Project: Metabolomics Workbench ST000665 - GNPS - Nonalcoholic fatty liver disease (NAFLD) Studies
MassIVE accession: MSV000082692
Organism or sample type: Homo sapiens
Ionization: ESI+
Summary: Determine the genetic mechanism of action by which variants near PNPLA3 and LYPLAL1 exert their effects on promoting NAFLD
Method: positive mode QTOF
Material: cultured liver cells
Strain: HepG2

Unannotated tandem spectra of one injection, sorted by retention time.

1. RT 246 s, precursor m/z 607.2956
# > 20 %
217.018	413.265	607.294
# ≤ 5 %
301.141

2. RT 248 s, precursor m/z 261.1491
# > 20 %
98.975	160.006	160.038
# 5–20 %
99.981	116.986	140.012	141.002	158.992	159.037	160.028

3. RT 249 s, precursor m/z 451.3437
# > 20 %
59.063	451.342
# 5–20 %
60.066
# ≤ 5 %
391.285

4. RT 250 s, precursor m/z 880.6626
# > 20 %
490.389
# 5–20 %
100.113
# ≤ 5 %
391.281

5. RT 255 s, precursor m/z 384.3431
# > 20 %
85.066	366.374	384.343
# 5–20 %
59.063	348.362	367.321
# ≤ 5 %
288.934	326.341	367.270	367.352

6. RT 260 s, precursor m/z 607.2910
# > 20 %
217.019	413.266	607.297
# 5–20 %
184.073
# ≤ 5 %
185.079	195.036	301.141	466.397	547.229

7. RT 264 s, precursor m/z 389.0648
# > 20 %
116.969	195.037
# 5–20 %
371.053	389.064
# ≤ 5 %
134.979

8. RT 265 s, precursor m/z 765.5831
# > 20 %
184.074	427.010	445.021
# 5–20 %
324.906	427.287	688.484	747.561
# ≤ 5 %
232.984	571.296	624.467

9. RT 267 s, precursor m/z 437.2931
# > 20 %
377.273
# 5–20 %
59.062	256.969	378.274	395.281	437.290
# ≤ 5 %
149.022	195.034	338.339	392.302

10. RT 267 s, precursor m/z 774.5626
# > 20 %
774.555
# 5–20 %
184.073	756.549
# ≤ 5 %
615.498	633.509	738.508

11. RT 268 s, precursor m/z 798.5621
# > 20 %
798.552
# 5–20 %
184.073	639.498	780.535
# ≤ 5 %
299.259	339.288	385.277	391.283	657.506	781.495

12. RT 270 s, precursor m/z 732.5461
# > 20 %
184.074	732.547
# 5–20 %
573.490	714.502
# ≤ 5 %
311.254	395.069	591.453	591.491	591.535	715.475

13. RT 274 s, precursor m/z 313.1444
# > 20 %
91.056	149.023	205.085	313.146
# 5–20 %
100.110	205.096	296.194
# ≤ 5 %
121.026

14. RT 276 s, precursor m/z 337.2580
# > 20 %
59.062	173.060	196.039	201.040	214.961	216.950	277.024	279.096
# 5–20 %
116.968	195.038

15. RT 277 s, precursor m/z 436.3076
# > 20 %
376.289	436.310
# 5–20 %
149.025	374.280	391.292	394.300
# ≤ 5 %
71.089	98.976	419.309

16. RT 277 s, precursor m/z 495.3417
# > 20 %
376.293	413.266	436.310
# 5–20 %
301.079	374.991	394.303	434.913	437.313	454.336	477.417

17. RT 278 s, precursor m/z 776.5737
# > 20 %
758.564	776.575
# 5–20 %
184.074
# ≤ 5 %
100.113	185.077	438.451	439.288	439.454	617.510	635.527

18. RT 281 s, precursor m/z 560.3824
# > 20 %
361.194	473.319	560.387
# 5–20 %
88.077	417.257
# ≤ 5 %
249.068	305.130	525.419

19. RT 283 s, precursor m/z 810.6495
# > 20 %
417.255	473.319	621.490
# 5–20 %
184.074	309.244	361.193	387.288	792.554	793.507
# ≤ 5 %
311.263

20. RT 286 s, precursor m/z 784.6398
# > 20 %
184.074	473.318	625.515	643.525	766.533
# 5–20 %
361.192	417.253	601.474	721.491	725.481

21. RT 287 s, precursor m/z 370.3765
# > 20 %
59.063	312.328	370.375
# 5–20 %
352.396
# ≤ 5 %
329.224

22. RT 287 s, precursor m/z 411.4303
# > 20 %
100.114	217.019	411.431
# 5–20 %
83.086	149.022	393.347	394.241
# ≤ 5 %
150.026	232.981	293.007

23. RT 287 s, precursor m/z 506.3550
# > 20 %
195.036
# 5–20 %
116.968	377.188	433.252	489.308	506.360
# ≤ 5 %
134.980	152.988	284.338	321.136

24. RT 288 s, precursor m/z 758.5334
# > 20 %
758.540
# 5–20 %
184.074	599.506	740.517
# ≤ 5 %
493.382	507.405	575.468	617.515	699.444	720.493

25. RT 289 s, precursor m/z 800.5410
# > 20 %
184.073	641.514	782.552
# 5–20 %
339.290	559.436	623.507	659.518	764.520
# ≤ 5 %
325.272	341.307

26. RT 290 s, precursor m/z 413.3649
# > 20 %
148.889	232.983	293.004	311.015
# 5–20 %
217.013	250.995	293.180	301.143	353.027	395.360

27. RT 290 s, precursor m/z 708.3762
# > 20 %
708.381
# 5–20 %
88.076	184.073	339.288	549.484	621.316
# ≤ 5 %
565.234	567.491	673.499	673.515

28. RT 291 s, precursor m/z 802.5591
# > 20 %
184.074	643.527	784.581
# 5–20 %
661.491	759.449
# ≤ 5 %
325.279	479.392	642.511	661.541	766.522

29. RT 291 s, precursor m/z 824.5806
# > 20 %
806.572	824.573
# 5–20 %
184.073	325.274	385.275	641.510	765.496	807.534
# ≤ 5 %
683.532	807.496

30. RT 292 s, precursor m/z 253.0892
# > 20 %
59.063	116.968	195.036
# 5–20 %
134.979	253.090
# ≤ 5 %
88.938	114.952	152.989

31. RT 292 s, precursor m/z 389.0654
# > 20 %
116.968	195.036	371.055
# 5–20 %
389.064
# ≤ 5 %
134.978

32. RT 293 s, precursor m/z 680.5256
# > 20 %
184.074	680.523
# ≤ 5 %
59.062	125.002	284.334	560.349	620.358	627.004	645.489	663.459

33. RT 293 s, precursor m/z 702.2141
# > 20 %
284.330	341.016	355.070	371.102	429.088	445.121	702.217
# 5–20 %
223.064	281.052	297.081

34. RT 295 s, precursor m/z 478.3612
# > 20 %
195.036	284.331
# 5–20 %
116.968	478.360
# ≤ 5 %
134.979

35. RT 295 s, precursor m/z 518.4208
# > 20 %
100.113	518.423
# 5–20 %
284.333	369.346	483.351
# ≤ 5 %
55.059	119.048	175.006	419.320	483.334

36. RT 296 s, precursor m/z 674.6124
# > 20 %
284.331
# 5–20 %
184.071
# ≤ 5 %
195.035	372.061	545.457	656.511

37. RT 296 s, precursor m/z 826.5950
# > 20 %
808.580	826.586
# 5–20 %
184.073
# ≤ 5 %
284.333	387.290	549.477	642.512	685.546	741.562	767.522

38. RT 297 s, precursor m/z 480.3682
# > 20 %
116.968	195.034	196.038	197.043	284.334	286.335	403.357	445.353	463.378	480.371

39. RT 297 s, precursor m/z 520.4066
# > 20 %
195.036	237.083
# 5–20 %
116.968
# ≤ 5 %
134.980	284.329	326.381	485.331

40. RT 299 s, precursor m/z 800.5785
# > 20 %
800.574
# 5–20 %
184.073	782.557
# ≤ 5 %
311.257	375.288	617.500	641.514	659.524	741.492	783.518

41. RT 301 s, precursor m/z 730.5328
# > 20 %
730.531
# 5–20 %
184.073	589.481
# ≤ 5 %
284.331	339.292	340.293	536.454	571.463	712.489	712.522

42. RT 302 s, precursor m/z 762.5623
# > 20 %
762.563
# 5–20 %
184.073	573.489	603.525	744.547
# ≤ 5 %
339.291	508.341	602.514	621.531	704.530

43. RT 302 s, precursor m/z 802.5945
# > 20 %
184.073	784.585	802.594
# ≤ 5 %
643.529

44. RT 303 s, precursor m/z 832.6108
# > 20 %
774.564	832.606
# 5–20 %
184.074
# ≤ 5 %
598.492	691.552	756.539	772.463

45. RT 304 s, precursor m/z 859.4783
# > 20 %
503.188	859.482
# 5–20 %
801.580
# ≤ 5 %
184.074	339.290	367.193	385.274	457.204	475.220	521.209

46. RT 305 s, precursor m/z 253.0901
# > 20 %
59.063	116.968	195.036
# 5–20 %
134.979	253.089
# ≤ 5 %
88.938	114.951	152.989

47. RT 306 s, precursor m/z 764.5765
# > 20 %
311.258	339.290	747.514
# 5–20 %
184.074	313.274	337.273	575.501	623.507	711.493	729.510

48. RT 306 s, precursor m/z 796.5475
# > 20 %
796.541
# 5–20 %
613.484	737.471
# ≤ 5 %
184.072	284.333	459.246	611.498	655.503	655.525	778.532

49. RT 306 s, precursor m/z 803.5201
# > 20 %
184.073	339.290	785.587	803.518
# 5–20 %
185.077	377.303	385.271	785.511	786.531	801.017

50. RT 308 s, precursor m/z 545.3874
# > 20 %
427.019	545.389
# 5–20 %
59.063	195.040	446.321	510.434
# ≤ 5 %
116.972	232.981	397.026	425.008

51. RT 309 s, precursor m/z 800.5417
# > 20 %
184.074	782.566
# 5–20 %
611.497	641.514	659.521

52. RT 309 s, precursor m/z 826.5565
# > 20 %
184.073	327.290	385.275	808.580	809.524
# 5–20 %
325.276	337.274	375.290	387.289	549.488

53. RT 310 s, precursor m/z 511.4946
# > 20 %
59.063	511.492
# 5–20 %
195.033	217.016	390.968	494.420
# ≤ 5 %
284.331	412.305	451.313	493.518

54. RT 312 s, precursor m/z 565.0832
# > 20 %
195.035	371.053
# 5–20 %
329.005	565.080
# ≤ 5 %
116.969	268.948	310.996

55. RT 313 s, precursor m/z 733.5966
# > 20 %
184.073	675.542

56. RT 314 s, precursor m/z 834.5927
# > 20 %
492.478	649.518	776.576	816.583	834.585
# 5–20 %
184.072	236.235	474.466	510.493	774.514

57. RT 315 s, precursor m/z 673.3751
# > 20 %
184.074	195.035	335.217	371.053	389.062	479.293	479.454	547.462	638.485
# 5–20 %
673.385

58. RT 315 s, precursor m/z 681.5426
# > 20 %
622.477	681.545
# 5–20 %
498.488
# ≤ 5 %
185.081	468.495	474.484	492.487	540.434	621.319	628.282

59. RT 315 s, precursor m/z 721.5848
# > 20 %
184.072	467.359	549.487	663.517	703.594
# 5–20 %
185.079	606.497	662.452	719.196	719.290

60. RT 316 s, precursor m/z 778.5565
# > 20 %
325.274	339.289	761.528
# 5–20 %
184.073	589.512	743.519
# ≤ 5 %
327.290	353.306	725.505	760.571

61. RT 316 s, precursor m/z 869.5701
# > 20 %
184.074	675.542
# ≤ 5 %
505.230

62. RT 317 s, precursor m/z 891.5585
# > 20 %
697.523
# 5–20 %
514.456	614.519	638.453
# ≤ 5 %
833.594	874.554

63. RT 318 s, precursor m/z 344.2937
# > 20 %
344.295
# 5–20 %
327.080	328.263
# ≤ 5 %
152.064	215.025	244.171	314.246	327.203	329.270

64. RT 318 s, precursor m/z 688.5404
# > 20 %
236.236	490.462	508.472	670.525	688.538
# 5–20 %
184.074	264.270	478.463	492.476
# ≤ 5 %
224.236

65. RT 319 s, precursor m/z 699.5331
# > 20 %
640.458	699.531
# 5–20 %
184.073	515.458	516.467
# ≤ 5 %
514.466	639.451

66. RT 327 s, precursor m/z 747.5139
# > 20 %
184.074	575.505	588.512	689.562	729.548
# 5–20 %
500.492	540.464	540.492	606.510	606.540

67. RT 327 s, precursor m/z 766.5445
# > 20 %
313.274	339.290	577.511	625.518	749.530	766.541
# 5–20 %
184.072	341.305	731.528
# ≤ 5 %
576.507

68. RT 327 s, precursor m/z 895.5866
# > 20 %
184.072	701.558

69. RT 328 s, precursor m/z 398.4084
# > 20 %
59.063	340.357	380.389
# 5–20 %
338.967	380.421	381.370
# ≤ 5 %
100.115	149.023	340.387	356.342

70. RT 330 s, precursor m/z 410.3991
# > 20 %
149.024	392.425	410.401
# 5–20 %
167.032	393.226
# ≤ 5 %
115.077	261.147	279.146	380.383	393.240

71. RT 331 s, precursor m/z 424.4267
# > 20 %
59.063	239.148	364.260	406.411	424.429
# 5–20 %
149.023	322.303	355.253	407.326	407.393

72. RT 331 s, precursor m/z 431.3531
# > 20 %
431.354
# 5–20 %
167.071	195.036	237.083
# ≤ 5 %
116.968	151.075	165.091	166.094	207.101	413.342

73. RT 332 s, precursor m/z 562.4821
# > 20 %
100.112	195.038	562.481
# 5–20 %
368.388	475.311
# ≤ 5 %
83.087	196.032	368.410	445.376	517.343

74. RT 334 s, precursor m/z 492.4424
# > 20 %
195.043	307.108	363.167	363.181	419.240	429.378	447.367	475.297	475.318	492.445

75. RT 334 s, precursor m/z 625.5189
# > 20 %
195.037	625.516
# 5–20 %
237.084	339.295	340.298	580.547	590.490
# ≤ 5 %
338.274	354.277	431.354

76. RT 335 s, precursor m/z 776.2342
# > 20 %
184.073	339.290	340.293	355.071	371.101	429.089	445.119	776.233
# 5–20 %
281.051	341.019

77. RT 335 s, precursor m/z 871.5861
# > 20 %
184.073	677.557	871.577
# 5–20 %
813.578
# ≤ 5 %
689.550	809.496	811.501

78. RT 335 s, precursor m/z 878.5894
# > 20 %
601.518
# 5–20 %
313.273	861.547
# ≤ 5 %
377.306	387.290	536.502	860.603

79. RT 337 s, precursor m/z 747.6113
# > 20 %
184.074	689.561	747.606

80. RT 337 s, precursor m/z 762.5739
# > 20 %
184.074	704.523	762.572
# ≤ 5 %
621.488

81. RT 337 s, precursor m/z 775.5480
# > 20 %
339.291	775.557
# 5–20 %
184.073	590.523	717.527
# ≤ 5 %
589.518	757.532

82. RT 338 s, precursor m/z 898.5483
# > 20 %
704.523	898.551
# 5–20 %
184.074

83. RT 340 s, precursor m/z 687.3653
# > 20 %
546.462	575.503
# 5–20 %
184.075	545.455	652.537	678.914
# ≤ 5 %
133.085	310.242	507.497	679.421

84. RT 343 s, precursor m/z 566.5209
# > 20 %
59.062	195.036	371.060	372.060	566.528
# 5–20 %
262.257	490.471	548.495
# ≤ 5 %
104.107	548.520

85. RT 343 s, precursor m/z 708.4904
# > 20 %
184.074	567.477	708.484
# 5–20 %
186.079	341.303
# ≤ 5 %
185.076	339.310	593.525	691.519	693.506

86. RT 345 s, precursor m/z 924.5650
# > 20 %
730.537	924.567
# 5–20 %
184.073

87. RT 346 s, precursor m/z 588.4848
# > 20 %
299.257	313.274	535.472	553.448	553.476	571.490
# 5–20 %
297.244	311.257	588.480
# ≤ 5 %
571.443

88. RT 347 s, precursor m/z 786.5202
# > 20 %
184.073	601.517	728.525
# 5–20 %
627.540	645.489	730.535	768.547
# ≤ 5 %
341.306	645.544	726.433

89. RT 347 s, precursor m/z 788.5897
# > 20 %
730.537	788.591
# 5–20 %
184.074
# ≤ 5 %
603.532

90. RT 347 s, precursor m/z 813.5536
# > 20 %
628.536	755.540	813.547
# 5–20 %
184.074	339.292	627.540
# ≤ 5 %
377.304	672.501	754.549	795.571

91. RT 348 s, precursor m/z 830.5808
# > 20 %
830.571
# 5–20 %
184.073	339.290	377.305	731.541	812.614	813.560
# ≤ 5 %
730.541	777.535	795.554

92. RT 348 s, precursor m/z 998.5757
# > 20 %
804.553	998.584
# 5–20 %
184.073

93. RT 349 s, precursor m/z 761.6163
# > 20 %
184.073	620.529	703.574
# 5–20 %
185.078	576.511
# ≤ 5 %
575.487	602.512	602.543	620.496	743.534

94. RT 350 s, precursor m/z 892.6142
# > 20 %
615.534
# 5–20 %
387.291	391.321	393.337	875.568
# ≤ 5 %
385.276	857.569

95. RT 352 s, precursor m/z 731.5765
# > 20 %
184.074	185.077
# 5–20 %
125.000	729.198
# ≤ 5 %
86.098	602.520

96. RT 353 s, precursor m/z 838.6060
# > 20 %
780.554	838.594
# 5–20 %
184.073	653.542

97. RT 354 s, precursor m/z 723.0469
# > 20 %
184.075	723.052
# 5–20 %
502.496	503.507	520.509
# ≤ 5 %
185.076	521.516	667.515	682.441	703.590

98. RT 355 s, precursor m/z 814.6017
# > 20 %
629.543	756.554
# 5–20 %
184.074	628.538
# ≤ 5 %
627.538	673.511

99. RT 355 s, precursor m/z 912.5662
# > 20 %
718.539	912.568
# 5–20 %
184.073
# ≤ 5 %
854.569

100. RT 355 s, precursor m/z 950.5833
# > 20 %
756.553	950.585
# 5–20 %
184.074

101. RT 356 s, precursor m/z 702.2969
# > 20 %
184.073
# 5–20 %
185.078	371.101	561.487	561.515
# ≤ 5 %
124.999	355.055	547.469	680.513	685.564

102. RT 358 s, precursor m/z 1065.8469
# > 20 %
703.572	725.554	1065.849
# 5–20 %
184.072	666.484
# ≤ 5 %
542.488	667.486	701.347	704.573

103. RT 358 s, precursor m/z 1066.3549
# > 20 %
184.073	703.574	704.575	725.553	726.559	1066.347
# 5–20 %
542.490	543.492	666.481	667.495

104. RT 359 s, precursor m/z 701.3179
# > 20 %
184.073	560.473
# 5–20 %
520.515
# ≤ 5 %
86.097	265.270	521.517	522.514	523.521	559.480	684.526

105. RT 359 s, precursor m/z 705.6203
# > 20 %
184.074	185.077	186.078
# 5–20 %
687.571
# ≤ 5 %
125.000	703.324

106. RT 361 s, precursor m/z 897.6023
# > 20 %
184.074	703.575
# 5–20 %
897.601

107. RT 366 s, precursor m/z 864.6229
# > 20 %
522.523	540.535	806.569	864.633
# 5–20 %
184.073
# ≤ 5 %
628.540	679.562

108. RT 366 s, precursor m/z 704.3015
# > 20 %
184.074	185.077
# 5–20 %
686.565
# ≤ 5 %
125.000	563.493	702.316

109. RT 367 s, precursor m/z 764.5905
# > 20 %
623.500	706.536
# 5–20 %
184.074	339.290
# ≤ 5 %
337.274

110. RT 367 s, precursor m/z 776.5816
# > 20 %
184.074	591.534	635.502	718.536

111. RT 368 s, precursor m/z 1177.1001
# > 20 %
369.352	404.389	790.742
# ≤ 5 %
386.379

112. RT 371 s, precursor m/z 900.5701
# > 20 %
706.538	900.580
# 5–20 %
184.073	705.590	732.557

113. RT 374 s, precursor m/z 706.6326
# > 20 %
184.074	185.077
# 5–20 %
125.001	577.518	704.324
# ≤ 5 %
86.098

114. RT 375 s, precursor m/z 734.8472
# > 20 %
184.074	185.077	186.078
# 5–20 %
125.000	732.206
# ≤ 5 %
86.098	605.540	720.549	732.555

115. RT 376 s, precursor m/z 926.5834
# > 20 %
732.552	926.579
# 5–20 %
184.073

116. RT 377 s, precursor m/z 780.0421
# > 20 %
184.074	597.481	721.475	758.565	759.570	760.577
# 5–20 %
575.498	721.548	721.579	734.563

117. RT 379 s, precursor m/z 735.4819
# > 20 %
184.074	185.077	186.079
# 5–20 %
720.553	721.559	732.557	733.558
# ≤ 5 %
125.000	187.081	733.205

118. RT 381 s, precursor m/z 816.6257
# > 20 %
758.570
# 5–20 %
184.074	631.558	675.525
# ≤ 5 %
629.553	630.555	782.569	783.577
